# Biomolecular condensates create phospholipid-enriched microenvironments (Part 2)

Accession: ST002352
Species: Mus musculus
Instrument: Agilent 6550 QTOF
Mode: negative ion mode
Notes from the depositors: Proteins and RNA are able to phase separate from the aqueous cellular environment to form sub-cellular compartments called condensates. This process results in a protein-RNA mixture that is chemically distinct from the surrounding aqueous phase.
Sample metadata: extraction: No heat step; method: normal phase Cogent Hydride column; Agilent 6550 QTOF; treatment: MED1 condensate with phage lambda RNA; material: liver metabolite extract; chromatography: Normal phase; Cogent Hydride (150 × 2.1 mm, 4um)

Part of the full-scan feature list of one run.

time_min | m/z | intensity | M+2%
11.58 | 389.054 | 5.8e4 | -
11.60 | 232.925 | 6.4e4 | -
11.60 | 521.102 | 5.9e4 | -
11.65 | 426.022 | 9.1e4 | -
11.65 | 234.921 | 8.5e4 | -
11.65 | 214.049 | 7.5e4 | -
11.66 | 156.998 | 6.4e4 | -
11.68 | 238.893 | 7.1e4 | -
11.70 | 98.972 | 3.8e5 | -
11.70 | 605.156 | 1.8e5 | -
11.70 | 100.968 | 1.8e5 | -
11.70 | 313.065 | 1.1e5 | -
11.70 | 236.917 | 6.0e4 | -
11.70 | 61.988 | 5.6e4 | -
11.71 | 180.941 | 5.1e5 | -
11.71 | 178.946 | 1.7e5 | -
11.71 | 96.976 | 8.5e4 | -
11.71 | 181.941 | 5.6e4 | -
11.71 | 191.020 | 5.0e4 | -
11.73 | 174.953 | 1.3e5 | -
11.73 | 190.966 | 5.2e4 | -
11.73 | 182.938 | 4.8e4 | -
11.75 | 188.973 | 4.9e4 | -
11.76 | 176.950 | 1.6e5 | -
11.78 | 264.906 | 9.8e4 | -
11.78 | 384.839 | 4.7e4 | -
11.80 | 262.910 | 1.2e5 | -
11.81 | 242.904 | 8.7e4 | -
11.81 | 324.873 | 5.2e4 | -
11.83 | 124.967 | 7.4e4 | -
11.83 | 318.859 | 6.5e4 | -
11.83 | 564.794 | 4.7e4 | -
11.85 | 382.844 | 6.7e4 | -
11.86 | 320.881 | 1.9e5 | -
11.86 | 318.885 | 9.1e4 | -
11.88 | 300.875 | 4.7e4 | -
11.90 | 322.877 | 9.8e4 | -
11.91 | 122.970 | 2.3e6 | -
11.95 | 240.908 | 1.7e5 | -
11.95 | 123.969 | 1.1e5 | -
11.96 | 238.912 | 9.3e4 | -
12.01 | 286.911 | 4.9e4 | -
12.04 | 284.915 | 9.7e4 | -
12.46 | 204.943 | 7.2e4 | -
12.54 | 175.073 | 2.3e5 | -
12.56 | 157.062 | 8.4e4 | -
12.74 | 391.009 | 1.3e5 | -
12.76 | 202.946 | 3.5e5 | -
12.82 | 203.946 | 5.2e4 | -
12.86 | 289.281 | 5.3e4 | -
12.86 | 200.951 | 4.6e4 | -
12.87 | 201.950 | 6.8e4 | -
13.01 | 216.962 | 9.0e4 | -
13.34 | 351.051 | 2.2e5 | -
13.34 | 369.061 | 1.7e5 | -
13.35 | 333.040 | 6.3e4 | -
14.21 | 340.001 | 4.5e4 | -
14.28 | 473.035 | 8.6e4 | -
14.28 | 262.069 | 7.7e4 | -
14.96 | 289.290 | 6.1e4 | -
15.30 | 316.117 | 5.1e4 | -
15.63 | 491.045 | 5.3e4 | -
15.67 | 289.281 | 6.3e4 | -
15.73 | 289.288 | 6.3e4 | -
15.93 | 291.153 | 1.5e6 | -
16.00 | 273.073 | 1.1e5 | -
16.16 | 289.281 | 6.2e4 | -
16.31 | 294.092 | 7.0e4 | -
16.33 | 289.290 | 6.2e4 | -
16.41 | 293.089 | 7.2e5 | -
16.48 | 292.088 | 4.3e6 | -
16.63 | 389.052 | 5.3e4 | -
17.04 | 247.094 | 1.4e5 | -
17.12 | 289.281 | 6.3e4 | -
17.17 | 315.042 | 4.4e5 | -
17.75 | 342.000 | 5.0e5 | -
17.77 | 343.996 | 9.2e6 | 2
17.79 | 636.086 | 1.5e5 | -
17.87 | 289.277 | 4.8e4 | -
18.56 | 335.048 | 8.3e4 | -
19.03 | 313.066 | 1.9e5 | -
19.06 | 141.017 | 6.2e5 | -
19.07 | 123.044 | 5.1e4 | -
19.18 | 289.276 | 4.9e4 | -
19.27 | 145.039 | 2.4e5 | -
19.32 | 108.996 | 1.3e5 | -
19.34 | 94.981 | 1.5e5 | -
19.84 | 289.278 | 5.4e4 | -
20.35 | 289.276 | 5.4e4 | -
20.68 | 289.280 | 5.1e4 | -
21.13 | 289.285 | 4.8e4 | -
22.80 | 169.018 | 7.8e4 | -
22.83 | 364.930 | 1.3e5 | -
22.83 | 257.925 | 8.6e4 | -
22.83 | 274.935 | 4.6e4 | -
22.83 | 590.853 | 4.6e4 | -
22.85 | 336.899 | 5.2e5 | -
22.85 | 352.913 | 1.0e5 | -
22.85 | 561.861 | 4.6e4 | -
22.86 | 292.892 | 1.6e5 | -
